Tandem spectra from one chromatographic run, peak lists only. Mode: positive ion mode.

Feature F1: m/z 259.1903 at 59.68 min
54.911; 36
71.024; 9
88.984; 8
111.029; 14
113.134; 100
123.079; 7
131.062; 7
137.155; 8
217.923; 10
242.874; 7

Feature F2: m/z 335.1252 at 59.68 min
56.948; 10
107.053; 8
123.008; 10
136.016; 9
137.089; 13
148.949; 100
216.951; 8
225.171; 9
241.244; 26
247.164; 10

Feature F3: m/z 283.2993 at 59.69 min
54.938; 11
88.115; 37
142.020; 100

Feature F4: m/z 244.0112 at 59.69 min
54.998; 11
68.980; 27
83.106; 10
112.114; 9
115.068; 100
133.956; 6
141.047; 7
159.860; 6
161.846; 26
218.049; 14

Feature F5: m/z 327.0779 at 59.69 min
56.993; 10
90.951; 14
98.989; 31
154.093; 11
221.042; 82
225.136; 56
227.121; 6
232.822; 8
233.972; 8
239.053; 100

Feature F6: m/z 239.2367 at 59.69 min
44.914; 42
56.967; 31
58.952; 18
72.972; 42
89.025; 35
91.070; 58
105.047; 52
109.133; 15
133.154; 17
221.124; 100

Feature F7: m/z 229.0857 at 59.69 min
55.009; 7
69.007; 18
83.023; 4
88.095; 8
100.096; 100
108.046; 15
114.096; 17
115.032; 8

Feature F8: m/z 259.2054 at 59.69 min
54.895; 32
56.939; 33
99.028; 37
101.124; 38
110.972; 54
128.903; 41
158.953; 34
212.916; 28
214.904; 35
259.208; 100

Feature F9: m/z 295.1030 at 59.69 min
56.906; 18
72.883; 25
87.040; 24
91.090; 45
226.063; 87
227.158; 49
227.991; 100
228.819; 19
280.087; 26
282.022; 29

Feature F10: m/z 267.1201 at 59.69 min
56.971; 88
83.056; 58
85.095; 47
95.068; 50
98.962; 57
109.021; 80
123.074; 65
158.922; 47
231.011; 61
249.067; 100

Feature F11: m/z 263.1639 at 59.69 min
57.006; 94
68.982; 60
81.053; 73
95.051; 100
150.988; 61
161.018; 73
162.919; 68
165.157; 55
217.126; 70
244.918; 54

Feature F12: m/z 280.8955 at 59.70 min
56.962; 14
64.894; 25
73.037; 64
90.960; 52
94.958; 15
148.824; 16
149.996; 25
150.922; 30
264.971; 76
266.963; 100

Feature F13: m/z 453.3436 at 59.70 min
193.121; 40
210.220; 84
223.124; 43
327.161; 48
336.157; 39
389.856; 100
409.022; 83
435.434; 94
436.460; 75
444.412; 63

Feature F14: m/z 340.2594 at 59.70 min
56.939; 100
58.939; 95
83.105; 50
89.043; 53
149.179; 59
160.908; 52
182.157; 51
226.002; 56
227.086; 97
298.260; 65

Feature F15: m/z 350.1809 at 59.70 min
83.086; 24
98.889; 36
114.969; 29
120.856; 24
143.184; 41
147.159; 78
148.030; 100
171.094; 52
229.069; 25
230.149; 37

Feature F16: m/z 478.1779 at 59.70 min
149.042; 47
167.057; 49
221.059; 59
224.965; 72
227.076; 48
238.999; 48
241.092; 71
297.128; 53
301.017; 66
371.098; 100

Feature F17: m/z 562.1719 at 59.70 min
86.970; 54
90.865; 53
157.100; 50
309.060; 54
313.086; 61
385.155; 100
425.666; 57
460.658; 86
498.225; 52
515.596; 68

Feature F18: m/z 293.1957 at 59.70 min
56.962; 49
101.003; 52
101.892; 38
111.020; 24
150.177; 25
152.859; 30
157.030; 92
160.996; 100
171.043; 33
238.108; 52

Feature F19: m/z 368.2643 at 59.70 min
72.985; 6
91.034; 7
148.982; 93
166.990; 77
224.928; 5
281.100; 18
283.044; 6
299.034; 100
327.062; 28

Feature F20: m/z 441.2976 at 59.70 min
58.945; 16
99.093; 100
100.114; 40
175.094; 8
184.962; 7
335.093; 20
352.076; 8
352.661; 15
353.063; 21
371.307; 10

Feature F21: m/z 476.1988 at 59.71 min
222.088; 70
239.132; 80
241.074; 65
241.894; 69
298.013; 99
300.078; 57
300.947; 79
302.150; 77
371.796; 66
372.138; 100

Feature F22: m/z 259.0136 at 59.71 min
54.956; 44
71.084; 39
99.051; 77
101.067; 50
110.987; 47
128.958; 100
159.011; 92
213.152; 45
215.053; 93
241.152; 53

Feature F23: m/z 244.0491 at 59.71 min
54.932; 80
72.971; 20
83.055; 100
84.904; 9
112.019; 10
129.932; 7
131.920; 6
157.938; 6
159.914; 29
215.996; 14

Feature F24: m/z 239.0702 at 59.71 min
57.014; 30
72.973; 40
89.040; 50
91.068; 53
95.118; 22
97.118; 13
105.040; 38
123.075; 19
133.143; 13
221.025; 100

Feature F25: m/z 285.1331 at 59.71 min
56.936; 33
62.928; 27
88.102; 58
99.030; 72
142.030; 91
143.127; 67
144.069; 54
159.934; 81
268.962; 46
285.129; 100

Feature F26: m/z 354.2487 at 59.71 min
56.988; 17
59.016; 53
87.008; 100
99.011; 24
100.949; 21
103.037; 44
142.100; 21
213.086; 23
269.013; 18
336.159; 30

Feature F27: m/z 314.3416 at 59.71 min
79.000; 5
81.031; 46
91.098; 63
92.063; 38
99.078; 13
148.983; 27
150.034; 17
153.064; 5
225.124; 100

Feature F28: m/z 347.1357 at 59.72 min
56.999; 60
80.947; 50
108.072; 38
109.062; 31
121.063; 38
129.137; 34
173.038; 26
193.119; 36
224.008; 100
328.922; 41

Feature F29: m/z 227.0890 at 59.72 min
54.918; 100
73.014; 18
83.062; 48

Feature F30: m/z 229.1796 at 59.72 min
54.958; 14
69.054; 23
83.052; 8
88.124; 9
100.060; 100
108.076; 26
114.001; 15
115.071; 11
151.031; 6

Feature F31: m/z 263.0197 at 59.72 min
57.049; 38
109.087; 31
111.140; 28
123.093; 42
137.037; 43
160.950; 70
162.904; 100
203.058; 34
207.148; 28
217.078; 49

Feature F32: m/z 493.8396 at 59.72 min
65.010; 68
351.951; 31
353.217; 38
357.868; 33
365.754; 40
368.114; 36
369.705; 35
425.690; 65
470.711; 33
475.809; 100

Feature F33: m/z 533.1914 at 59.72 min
148.896; 33
166.979; 29
221.091; 43
222.082; 44
225.010; 62
225.966; 40
239.076; 100
240.081; 42
295.924; 27
299.078; 35

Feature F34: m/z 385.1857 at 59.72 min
72.965; 29
91.019; 28
167.019; 31
221.170; 33
222.097; 29
225.090; 87
226.053; 100
239.056; 37
240.038; 54
299.952; 38

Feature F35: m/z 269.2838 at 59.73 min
54.937; 34
56.988; 18
69.069; 9
71.027; 11
80.939; 9
83.062; 9
95.105; 6
97.071; 8
99.048; 100
125.156; 6

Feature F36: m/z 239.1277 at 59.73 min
56.908; 23
73.031; 38
89.011; 43
91.125; 71
94.970; 21
105.042; 37
109.081; 22
123.039; 22
133.092; 18
221.078; 100

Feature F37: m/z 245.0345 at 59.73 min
54.959; 59
83.036; 37
98.964; 58
109.040; 36
145.008; 48
161.030; 44
162.903; 97
203.963; 69
216.977; 54
222.023; 100

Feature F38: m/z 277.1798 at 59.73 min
56.918; 25
60.018; 61
125.068; 9
133.149; 12
158.020; 17
160.001; 20
218.014; 16
219.045; 12
222.236; 12
236.114; 100

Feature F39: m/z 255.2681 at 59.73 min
54.899; 37
57.044; 82
68.917; 100
71.031; 35
82.952; 41
85.058; 54
97.091; 45
99.089; 36
111.035; 53
149.171; 33

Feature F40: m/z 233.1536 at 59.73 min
56.915; 100
58.986; 40
107.120; 40
109.037; 31
158.991; 46
173.175; 72
177.021; 32
191.020; 50
205.167; 36
215.191; 83

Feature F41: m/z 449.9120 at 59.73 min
73.016; 28
90.923; 18
98.916; 100
208.895; 34
209.244; 27
210.971; 33
320.841; 51
323.148; 22
405.717; 22
432.800; 20

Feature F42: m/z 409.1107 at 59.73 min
101.029; 40
193.041; 29
229.055; 49
249.295; 30
270.935; 23
272.006; 100
273.716; 27
280.954; 27
287.796; 26
292.223; 31

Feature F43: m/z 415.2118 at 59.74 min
73.049; 37
90.980; 31
119.111; 68
133.032; 6
177.018; 5
205.185; 6
273.039; 5
324.890; 5
344.877; 100
345.369; 15

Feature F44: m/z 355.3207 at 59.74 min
57.034; 6
73.014; 58
91.031; 61
268.867; 11
284.988; 100

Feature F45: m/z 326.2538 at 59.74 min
56.984; 39
58.957; 100
71.034; 27
88.079; 14
116.996; 27
121.065; 21
165.068; 16
174.949; 15
183.089; 30
208.799; 14

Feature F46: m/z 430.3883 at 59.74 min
70.948; 67
72.976; 70
98.962; 53
149.093; 51
203.042; 42
204.155; 45
205.205; 48
359.424; 53
359.863; 89
360.191; 100

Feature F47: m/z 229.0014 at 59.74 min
68.898; 20
69.974; 20
100.043; 100
100.997; 85
108.061; 24
115.057; 27
148.058; 20
201.783; 27
202.131; 24
212.048; 34

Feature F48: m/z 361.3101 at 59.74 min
73.015; 37
99.888; 33
119.019; 27
128.979; 100
153.089; 39
163.989; 42
185.103; 51
200.924; 27
272.180; 27
343.250; 82

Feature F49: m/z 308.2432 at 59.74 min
56.986; 30
58.930; 35
72.917; 9
89.054; 9
99.085; 9
101.047; 100
117.015; 11
121.017; 14
128.985; 13
291.032; 9

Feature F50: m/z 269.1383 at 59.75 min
54.907; 32
55.968; 9
57.008; 34
68.986; 11
70.978; 21
95.050; 13
99.038; 100
99.997; 44
158.095; 31
196.973; 9

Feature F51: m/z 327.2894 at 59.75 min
56.923; 9
95.097; 11
98.940; 100
151.955; 7
152.992; 22
171.182; 6
175.013; 19
228.988; 13
233.061; 37
250.931; 15

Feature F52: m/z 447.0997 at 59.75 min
57.009; 11
70.992; 18
72.943; 15
91.053; 17
99.041; 17
148.926; 100
166.995; 16
359.067; 10
360.005; 8
360.951; 46

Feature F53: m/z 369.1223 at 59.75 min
73.014; 61
91.015; 48
101.078; 35
111.071; 57
129.054; 89
147.038; 30
284.984; 37
285.962; 100
301.935; 25
356.009; 41

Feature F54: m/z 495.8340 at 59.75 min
193.020; 53
208.934; 36
296.788; 39
391.225; 45
410.928; 46
434.344; 42
450.912; 36
478.339; 39
478.804; 100
479.313; 84

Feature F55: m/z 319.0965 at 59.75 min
56.975; 11
75.071; 7
98.965; 100
109.126; 9
111.038; 10
121.018; 59
173.045; 8
225.001; 33
241.305; 7
301.074; 16

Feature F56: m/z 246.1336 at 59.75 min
69.038; 79
82.989; 36
97.054; 40
98.979; 30
109.114; 29
111.104; 45
115.080; 100
161.833; 72
169.119; 35
217.898; 40

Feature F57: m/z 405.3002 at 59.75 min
56.988; 82
71.073; 89
148.983; 75
222.011; 54
226.056; 79
227.048; 89
227.964; 56
240.098; 41
241.985; 100
316.195; 37

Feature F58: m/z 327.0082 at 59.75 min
56.978; 10
91.112; 12
98.968; 24
175.097; 5
221.033; 89
224.982; 53
229.081; 5
233.201; 5
233.939; 9
239.035; 100

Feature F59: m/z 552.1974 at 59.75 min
149.022; 31
221.067; 61
223.032; 44
225.042; 36
238.977; 100
240.113; 33
241.059; 60
297.093; 44
301.036; 42
371.134; 47

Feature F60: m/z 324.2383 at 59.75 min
57.027; 39
59.003; 71
73.954; 24
86.978; 40
97.118; 39
101.066; 100
114.937; 22
117.078; 23
159.000; 23
161.103; 23

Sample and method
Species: Homo sapiens
Mass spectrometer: Orbitrap Eclipse
Sample: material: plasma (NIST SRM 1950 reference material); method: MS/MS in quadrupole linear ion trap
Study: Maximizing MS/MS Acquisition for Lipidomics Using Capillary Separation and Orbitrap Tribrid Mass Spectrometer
